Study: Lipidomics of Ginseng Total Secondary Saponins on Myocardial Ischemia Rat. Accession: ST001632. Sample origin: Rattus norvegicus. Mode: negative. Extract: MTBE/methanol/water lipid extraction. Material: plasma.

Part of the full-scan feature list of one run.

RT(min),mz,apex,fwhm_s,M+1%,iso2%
13.51,938.687,2.1e4,6,48,-
13.51,678.605,1.6e4,6,53,-
13.53,784.512,1.8e4,17,-,-
13.58,885.707,1.1e5,9,51,19
13.58,917.651,3.1e4,11,-,-
13.58,914.687,2.9e4,6,58,-
13.58,944.672,1.6e4,11,61,-
13.60,859.626,1.7e4,8,52,19
13.61,927.679,3.0e5,9,55,16
13.61,943.653,3.1e4,8,38,-
13.63,859.690,4.1e6,7,49,11
13.63,849.663,1.3e5,9,54,23
13.63,429.846,1.1e5,7,61,-
13.63,876.682,8.6e4,10,56,14
13.63,429.851,3.6e4,7,41,-
13.63,898.703,2.7e4,10,53,18
13.63,698.631,1.6e4,7,45,-
13.63,918.654,1.6e4,11,25,-
13.63,860.733,1.5e4,7,19,-
13.64,692.620,2.7e5,7,45,11
13.64,995.668,3.4e4,10,63,-
13.64,731.632,1.6e4,7,54,-
13.66,666.605,9.3e4,6,52,9
13.66,683.595,2.1e4,6,31,-
13.66,682.592,2.0e4,8,-,-
13.66,760.608,1.9e4,7,51,-
13.68,856.689,1.8e5,6,53,16
13.68,924.677,2.1e4,6,57,-
13.68,709.611,2.1e4,7,35,-
13.69,1025.254,4.2e5,6,89,79
13.71,1042.244,1.6e4,6,84,64
13.76,857.677,1.5e4,15,-,-
13.78,873.707,6.4e5,6,50,13
13.78,941.695,8.1e4,8,51,16
13.78,863.679,4.0e4,8,53,24
13.78,890.698,2.8e4,8,51,16
13.78,436.854,1.9e4,8,54,-
13.80,712.647,7.8e4,6,44,11
13.84,680.620,2.2e5,5,44,11
13.84,748.608,2.9e4,7,49,13
